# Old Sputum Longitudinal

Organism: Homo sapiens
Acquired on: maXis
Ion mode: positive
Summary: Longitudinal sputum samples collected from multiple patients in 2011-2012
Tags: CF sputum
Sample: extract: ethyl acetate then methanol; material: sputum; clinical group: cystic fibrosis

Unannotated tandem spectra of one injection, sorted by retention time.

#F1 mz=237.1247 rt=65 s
- MAJOR, above 20% of base peak: 62.988, 120.072, 121.083, 129.095, 131.042
- MODERATE, 5-20%: 102.042, 106.058, 168.916, 175.073, 176.926

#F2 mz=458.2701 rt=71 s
- MAJOR, above 20% of base peak: 159.032, 187.112, 215.143, 216.098, 218.966, 244.126, 273.025, 275.017, 311.120, 402.150

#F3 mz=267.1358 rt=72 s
- MAJOR, above 20% of base peak: 103.045, 110.063, 114.048, 120.074, 123.006, 131.080, 166.083, 181.957, 182.038, 263.096

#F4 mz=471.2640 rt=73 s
- MAJOR, above 20% of base peak: 112.081, 126.083, 186.077, 212.093, 215.134, 229.117, 231.091, 241.093, 245.151, 275.083

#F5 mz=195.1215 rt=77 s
- MAJOR, above 20% of base peak: 126.023, 140.945, 153.030, 171.041, 172.048, 175.930
- MODERATE, 5-20%: 158.916, 169.021

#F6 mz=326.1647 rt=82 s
- MAJOR, above 20% of base peak: 129.093, 148.057, 199.121, 211.078, 213.119, 214.092, 233.043, 241.127, 264.055, 303.291

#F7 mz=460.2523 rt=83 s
- MAJOR, above 20% of base peak: 126.052, 147.074, 155.082, 157.098, 201.119, 203.100, 247.086, 247.127, 312.167, 381.940

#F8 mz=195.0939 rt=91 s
- MAJOR, above 20% of base peak: 114.990, 116.924, 122.940, 135.058, 140.910, 150.948, 158.959, 168.908, 171.043, 176.199

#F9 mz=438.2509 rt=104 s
- MAJOR, above 20% of base peak: 136.087, 159.094, 164.921, 181.132, 237.119, 267.138, 279.127, 293.031, 310.889, 359.250

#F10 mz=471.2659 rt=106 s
- MAJOR, above 20% of base peak: 96.037, 129.061, 186.083, 203.082, 212.099, 215.137, 216.138, 257.125
- MODERATE, 5-20%: 223.059, 287.931

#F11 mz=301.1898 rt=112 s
- MAJOR, above 20% of base peak: 113.054, 120.076, 129.093, 130.060, 132.094, 192.042, 240.133, 249.089, 278.074, 281.051

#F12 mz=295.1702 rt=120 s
- MAJOR, above 20% of base peak: 120.076, 135.073, 136.068, 184.106, 187.146, 226.158, 228.074, 230.862, 244.177, 265.195

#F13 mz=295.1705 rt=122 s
- MAJOR, above 20% of base peak: 91.045, 110.066, 119.042, 129.095, 136.072, 143.096, 179.145, 228.937, 239.176, 252.046

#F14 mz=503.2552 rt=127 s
- MAJOR, above 20% of base peak: 101.063, 120.074, 201.119, 214.075, 217.081, 243.131, 244.090, 249.890, 271.184, 336.834

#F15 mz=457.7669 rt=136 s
- MAJOR, above 20% of base peak: 126.047, 201.079, 229.147, 312.176, 350.161, 360.702, 361.197, 409.233, 409.739, 456.196

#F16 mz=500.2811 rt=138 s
- MAJOR, above 20% of base peak: 129.097, 210.088, 222.119, 240.130, 242.154, 243.126, 244.093, 323.167, 351.159, 449.236

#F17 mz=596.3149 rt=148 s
- MAJOR, above 20% of base peak: 155.067, 157.089, 216.090, 374.163, 375.173, 390.746, 414.197, 561.119, 573.320, 593.843

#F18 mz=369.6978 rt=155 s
- MAJOR, above 20% of base peak: 129.096, 136.070, 141.096, 186.115, 189.115, 201.119, 237.128, 256.092, 258.147, 312.138

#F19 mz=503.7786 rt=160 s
- MAJOR, above 20% of base peak: 136.071, 189.120, 201.119, 217.080, 286.174, 324.125, 400.202, 409.718, 421.228, 444.744

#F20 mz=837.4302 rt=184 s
- MAJOR, above 20% of base peak: 279.120, 288.150, 444.240, 470.235, 541.251, 596.828, 623.269, 735.796, 795.408, 833.402

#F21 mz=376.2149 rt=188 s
- MAJOR, above 20% of base peak: 120.074, 150.051, 193.100, 215.132, 229.148, 243.130, 260.142, 274.839, 312.188, 340.182

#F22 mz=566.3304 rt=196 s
- MAJOR, above 20% of base peak: 129.094, 136.072, 173.122, 199.174, 201.120, 249.153, 253.114, 277.148, 296.193, 494.285

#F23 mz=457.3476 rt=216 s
- MAJOR, above 20% of base peak: 101.063, 120.074, 143.112, 173.123, 199.173, 227.102, 334.167, 342.197, 355.684, 441.176

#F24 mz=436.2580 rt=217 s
- MAJOR, above 20% of base peak: 129.094, 243.132, 271.148, 299.210, 314.187, 327.122, 361.267, 381.202, 384.183, 386.177

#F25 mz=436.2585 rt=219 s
- MAJOR, above 20% of base peak: 159.087, 231.104, 233.074, 294.115, 311.106, 353.676, 363.198, 411.707, 426.705, 434.201

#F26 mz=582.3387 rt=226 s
- MAJOR, above 20% of base peak: 115.982, 185.157, 187.079, 219.147, 229.152, 246.119, 247.139, 248.143, 347.234, 446.201

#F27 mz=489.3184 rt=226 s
- MAJOR, above 20% of base peak: 136.066, 137.042, 169.138, 199.174, 217.129, 238.948, 250.151, 263.132, 334.101, 467.220

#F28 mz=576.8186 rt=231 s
- MAJOR, above 20% of base peak: 120.073, 219.145, 229.151, 247.139, 290.146, 300.159, 304.190, 417.242, 444.228, 564.310

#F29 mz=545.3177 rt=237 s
- MAJOR, above 20% of base peak: 230.109, 263.134, 289.221, 469.657, 486.276, 508.011, 518.228, 520.327, 524.257, 530.258

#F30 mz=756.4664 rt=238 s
- MAJOR, above 20% of base peak: 229.116, 310.206, 397.241, 399.255, 425.241, 492.312, 521.794, 556.330, 557.336
- MODERATE, 5-20%: 197.125

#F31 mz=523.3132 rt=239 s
- MAJOR, above 20% of base peak: 120.073, 159.079, 184.064, 265.130, 279.164, 292.183, 415.717, 422.743, 473.710, 511.979

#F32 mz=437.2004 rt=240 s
- MAJOR, above 20% of base peak: 66.045, 137.072, 183.111, 185.101, 203.059, 286.154, 289.266, 293.037, 303.118, 366.157

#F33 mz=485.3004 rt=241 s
- MAJOR, above 20% of base peak: 159.090, 199.174, 199.197, 212.097, 213.147, 316.176, 406.190, 413.214, 414.075, 430.212

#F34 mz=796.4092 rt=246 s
- MAJOR, above 20% of base peak: 167.082, 171.110, 213.083, 229.146, 251.115, 279.127, 302.144, 403.704, 437.201, 507.253

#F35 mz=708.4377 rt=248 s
- MAJOR, above 20% of base peak: 339.164, 395.191, 404.254, 415.238, 437.191, 438.203, 502.328, 523.786, 546.338, 620.370

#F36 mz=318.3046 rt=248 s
- MAJOR, above 20% of base peak: 217.066, 256.257, 257.262, 316.332
- MODERATE, 5-20%: 141.063, 181.942, 208.120, 256.207, 271.092, 273.136

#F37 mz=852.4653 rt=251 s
- MAJOR, above 20% of base peak: 256.128, 284.122, 356.194, 437.192, 438.194, 470.266, 622.891, 714.383, 807.993, 828.262

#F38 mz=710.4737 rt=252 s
- MAJOR, above 20% of base peak: 171.108, 269.130, 382.171, 383.142, 394.871, 437.192, 437.269, 438.196, 467.040, 564.329

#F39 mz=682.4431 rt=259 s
- MAJOR, above 20% of base peak: 437.191, 438.192
- MODERATE, 5-20%: 143.117, 173.125, 197.124, 198.124, 242.994, 414.233, 439.196, 522.298

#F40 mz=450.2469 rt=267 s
- MAJOR, above 20% of base peak: 217.999, 296.134, 316.870, 329.177, 382.679, 389.065, 397.444, 407.217, 421.202, 448.292

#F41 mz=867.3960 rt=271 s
- MAJOR, above 20% of base peak: 453.163, 454.164
- MODERATE, 5-20%: 175.092, 233.135, 244.165, 285.152, 353.211, 370.215, 455.173, 629.836

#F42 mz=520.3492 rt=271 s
- MAJOR, above 20% of base peak: 104.107, 184.067
- MODERATE, 5-20%: 105.101, 249.098, 261.054, 313.290, 321.216, 410.158, 456.722, 466.227

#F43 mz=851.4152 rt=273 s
- MAJOR, above 20% of base peak: 437.191, 438.193
- MODERATE, 5-20%: 102.050, 332.216, 393.042, 408.801, 598.851, 732.405, 735.024, 798.794

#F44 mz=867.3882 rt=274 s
- MAJOR, above 20% of base peak: 104.100, 203.099, 438.191, 453.165, 454.172, 455.152, 560.323
- MODERATE, 5-20%: 107.960, 366.199, 834.370

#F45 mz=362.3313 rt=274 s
- MAJOR, above 20% of base peak: 98.020, 205.114, 212.227, 256.261, 260.862, 285.912, 300.281, 301.301, 303.104, 342.234

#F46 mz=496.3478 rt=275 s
- MAJOR, above 20% of base peak: 104.099, 124.995, 170.066, 184.068, 223.072, 239.062, 257.138, 292.010, 386.182
- MODERATE, 5-20%: 154.993

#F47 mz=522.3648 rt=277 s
- MAJOR, above 20% of base peak: 184.067, 437.186
- MODERATE, 5-20%: 77.089, 104.098, 121.153, 258.106, 259.105, 359.163, 433.165, 520.339

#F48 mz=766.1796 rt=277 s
- MAJOR, above 20% of base peak: 120.074, 159.089, 437.191, 438.204, 503.774, 512.249, 544.324, 615.850, 717.087, 764.393

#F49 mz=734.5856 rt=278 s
- MAJOR, above 20% of base peak: 184.068, 185.068, 186.068, 215.133, 239.161, 301.227, 437.189
- MODERATE, 5-20%: 169.125, 229.112, 380.088

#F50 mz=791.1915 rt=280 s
- MAJOR, above 20% of base peak: 118.962, 187.101, 230.136, 378.192, 437.189, 438.188, 595.816, 681.793, 725.298, 733.939

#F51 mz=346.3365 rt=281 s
- MAJOR, above 20% of base peak: 97.132, 102.084, 132.112, 184.070, 230.146, 237.109, 258.274, 284.291, 285.292, 310.860

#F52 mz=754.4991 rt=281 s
- MAJOR, above 20% of base peak: 184.068, 185.073, 255.097, 284.188, 340.278, 342.311, 363.159, 437.189, 489.264, 658.428

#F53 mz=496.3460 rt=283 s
- MAJOR, above 20% of base peak: 104.102, 184.068
- MODERATE, 5-20%: 185.070, 210.916, 222.146, 241.140, 278.068, 313.271, 416.313, 496.344

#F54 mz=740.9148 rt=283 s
- MAJOR, above 20% of base peak: 117.069, 231.052, 282.277, 324.291, 437.194, 438.194, 469.218, 570.280, 574.808, 617.757

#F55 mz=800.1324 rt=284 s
- MAJOR, above 20% of base peak: 70.879, 201.119, 246.137, 437.191, 576.349, 578.123, 581.203, 684.342, 689.296, 704.463

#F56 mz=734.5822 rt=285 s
- MAJOR, above 20% of base peak: 184.068, 185.072, 332.155, 437.190
- MODERATE, 5-20%: 438.193, 492.544, 530.717, 569.359, 595.210, 684.832

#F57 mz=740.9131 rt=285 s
- MAJOR, above 20% of base peak: 199.180, 211.139, 404.180, 437.194, 438.195, 580.278, 658.797, 670.656, 699.156, 737.572

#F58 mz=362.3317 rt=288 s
- MAJOR, above 20% of base peak: 105.028, 225.949, 232.072, 233.189, 256.258, 257.272, 266.947, 300.288, 301.291, 305.096

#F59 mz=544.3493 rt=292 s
- MAJOR, above 20% of base peak: 120.071, 129.090, 146.972, 184.066, 207.994, 339.295, 358.209, 437.194, 455.159, 483.240

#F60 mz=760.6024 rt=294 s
- MAJOR, above 20% of base peak: 153.126, 184.067, 185.071, 185.158, 190.052, 310.212, 437.185, 503.252, 554.743, 651.891

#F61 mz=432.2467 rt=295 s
- MAJOR, above 20% of base peak: 107.079, 119.080, 120.078, 135.073, 141.026, 247.152, 284.142, 341.238, 372.339, 421.240

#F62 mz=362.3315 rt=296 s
- MAJOR, above 20% of base peak: 132.094, 256.269, 256.290, 288.289, 300.284, 362.330
- MODERATE, 5-20%: 112.980, 127.044, 138.109, 233.177

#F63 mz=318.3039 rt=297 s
- MAJOR, above 20% of base peak: 256.259, 257.262
- MODERATE, 5-20%: 102.084, 124.993, 128.104, 166.180, 212.232, 230.242, 300.287, 316.316

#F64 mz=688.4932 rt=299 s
- MAJOR, above 20% of base peak: 274.269
- MODERATE, 5-20%: 102.048, 137.070, 161.085, 168.097, 262.113, 336.155, 340.289, 437.207, 615.770

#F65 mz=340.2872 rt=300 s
- MAJOR, above 20% of base peak: 183.170, 184.071, 225.046, 234.915, 240.226, 248.195, 272.262, 276.888, 286.147, 331.198

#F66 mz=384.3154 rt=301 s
- MAJOR, above 20% of base peak: 110.099, 117.992, 175.026, 216.117, 233.089, 233.119, 288.883, 323.219, 359.242, 377.253

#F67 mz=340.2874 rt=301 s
- MAJOR, above 20% of base peak: 109.096, 158.919, 160.919, 200.933, 211.009, 240.230, 253.907, 268.298, 296.244, 328.243

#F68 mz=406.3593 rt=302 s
- MAJOR, above 20% of base peak: 190.144, 300.285, 344.313, 345.324
- MODERATE, 5-20%: 110.066, 123.110, 124.994, 315.035, 338.842, 342.267

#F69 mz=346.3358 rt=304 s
- MAJOR, above 20% of base peak: 102.081, 181.945, 284.291, 285.294
- MODERATE, 5-20%: 145.985, 232.910, 262.162, 266.285, 267.097, 284.887

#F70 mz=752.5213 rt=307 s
- MAJOR, above 20% of base peak: 340.278, 437.191, 438.190
- MODERATE, 5-20%: 113.063, 135.016, 146.876, 226.944, 561.799, 652.170, 664.308

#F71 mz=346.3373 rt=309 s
- MAJOR, above 20% of base peak: 52.935, 102.083, 232.740, 241.264, 257.039, 281.182, 284.290, 302.108, 328.318, 343.019

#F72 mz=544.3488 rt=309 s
- MAJOR, above 20% of base peak: 104.097, 146.977, 184.068, 185.069, 339.290, 437.192, 438.191, 483.251, 485.258, 541.135

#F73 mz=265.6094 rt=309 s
- MAJOR, above 20% of base peak: 117.114, 118.914, 122.064, 135.069, 178.055, 185.033, 219.134, 224.146, 237.082, 248.232

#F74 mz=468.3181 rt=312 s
- MAJOR, above 20% of base peak: 136.070, 184.070, 185.063, 204.127, 318.903, 323.309, 325.262, 366.088, 393.386, 407.262

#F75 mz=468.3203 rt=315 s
- MAJOR, above 20% of base peak: 110.072, 124.993, 184.069, 186.068, 235.077, 276.904, 314.032, 400.723, 450.282
- MODERATE, 5-20%: 367.250

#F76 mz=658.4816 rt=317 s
- MAJOR, above 20% of base peak: 241.101, 244.260, 245.259, 437.184
- MODERATE, 5-20%: 127.075, 268.243, 409.868, 423.235, 510.917, 524.146

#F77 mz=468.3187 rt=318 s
- MAJOR, above 20% of base peak: 104.100, 105.103, 112.106, 159.127, 184.068, 212.071, 221.133, 339.245, 370.962, 425.333

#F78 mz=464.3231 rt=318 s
- MAJOR, above 20% of base peak: 104.104, 184.067, 196.831, 242.917, 282.275, 292.299, 293.289, 310.308, 361.228, 437.839

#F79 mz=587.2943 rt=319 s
- MAJOR, above 20% of base peak: 173.073, 437.187
- MODERATE, 5-20%: 171.134, 275.126, 324.025, 430.131, 438.196, 500.204, 543.108, 572.440

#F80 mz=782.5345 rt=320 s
- MAJOR, above 20% of base peak: 368.310, 369.315, 437.188
- MODERATE, 5-20%: 104.101, 247.096, 438.201, 440.215, 516.147, 543.303, 601.288

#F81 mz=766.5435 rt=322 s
- MAJOR, above 20% of base peak: 437.192, 438.194, 439.199
- MODERATE, 5-20%: 260.746, 364.716, 376.168, 437.244, 537.360, 543.502, 707.820

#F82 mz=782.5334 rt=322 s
- MAJOR, above 20% of base peak: 368.311, 369.310, 437.197
- MODERATE, 5-20%: 273.163, 309.151, 375.154, 427.276, 438.194, 453.173, 744.287

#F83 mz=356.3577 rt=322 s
- MAJOR, above 20% of base peak: 93.063, 106.066, 112.989, 195.015, 245.095, 279.902, 323.213, 336.323, 354.345, 356.353

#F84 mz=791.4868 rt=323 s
- MAJOR, above 20% of base peak: 437.193, 438.194
- MODERATE, 5-20%: 97.028, 172.108, 184.066, 201.133, 330.109, 342.315, 377.253, 675.047

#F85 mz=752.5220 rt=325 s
- MAJOR, above 20% of base peak: 437.190, 438.191
- MODERATE, 5-20%: 104.100, 432.076, 437.090, 439.195, 453.168
- MINOR, below 5%: 214.112, 235.098, 341.980

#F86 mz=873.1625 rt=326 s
- MAJOR, above 20% of base peak: 306.141, 419.326, 438.198, 453.163, 455.166, 456.166, 457.164, 661.450, 691.350, 801.428

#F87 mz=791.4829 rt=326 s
- MAJOR, above 20% of base peak: 437.191, 438.193
- MODERATE, 5-20%: 308.008, 310.117, 350.875, 439.201, 568.320, 605.546, 654.097, 733.531

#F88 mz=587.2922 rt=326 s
- MAJOR, above 20% of base peak: 173.074, 273.212, 358.206, 437.190, 438.192, 525.189
- MODERATE, 5-20%: 174.074, 184.074, 403.225, 526.289

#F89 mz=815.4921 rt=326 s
- MAJOR, above 20% of base peak: 437.191, 438.194
- MODERATE, 5-20%: 399.218, 400.202, 415.206, 422.343, 460.074, 665.775, 701.794, 703.365

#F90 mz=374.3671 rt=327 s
- MAJOR, above 20% of base peak: 110.066, 119.075, 265.176, 271.167, 287.310, 310.314, 312.324, 313.323, 356.353, 374.362

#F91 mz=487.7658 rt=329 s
- MAJOR, above 20% of base peak: 119.079, 175.118, 281.225, 385.245, 402.127, 420.711, 421.722, 431.080, 462.198, 470.283

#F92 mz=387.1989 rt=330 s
- MAJOR, above 20% of base peak: 175.007, 221.166, 227.044, 284.290, 292.126, 328.317, 331.127, 332.126
- MODERATE, 5-20%: 150.931, 249.086

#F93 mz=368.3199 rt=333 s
- MAJOR, above 20% of base peak: 141.082, 146.845, 154.963, 160.039, 166.116, 185.071, 256.264, 267.165, 279.160, 339.217

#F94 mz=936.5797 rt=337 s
- MAJOR, above 20% of base peak: 520.341, 522.352, 523.360
- MODERATE, 5-20%: 184.068, 339.286, 437.190, 439.225, 519.322, 521.343, 524.297

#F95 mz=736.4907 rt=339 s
- MAJOR, above 20% of base peak: 437.190, 438.196
- MODERATE, 5-20%: 144.073, 184.067, 380.344, 388.288, 424.361, 529.325, 590.681, 599.762

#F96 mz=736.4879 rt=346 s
- MAJOR, above 20% of base peak: 184.068, 185.069, 437.192, 438.189
- MODERATE, 5-20%: 149.169, 158.964, 208.114, 359.220, 507.720, 516.324

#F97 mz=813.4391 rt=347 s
- MAJOR, above 20% of base peak: 396.341, 399.213, 437.190
- MODERATE, 5-20%: 184.068, 398.359, 400.220, 438.199, 439.202, 453.168, 496.336

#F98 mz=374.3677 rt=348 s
- MAJOR, above 20% of base peak: 255.227, 312.323, 313.323
- MODERATE, 5-20%: 51.940, 165.092, 254.281, 292.901, 348.977, 356.347, 372.343

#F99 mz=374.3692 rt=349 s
- MAJOR, above 20% of base peak: 312.322, 313.327
- MODERATE, 5-20%: 160.077, 200.978, 224.104, 271.190, 297.952, 322.837, 325.100, 358.319

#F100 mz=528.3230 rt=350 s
- MAJOR, above 20% of base peak: 117.067, 119.080, 184.067, 339.287, 340.291, 341.299, 342.305, 439.189, 521.676, 525.367
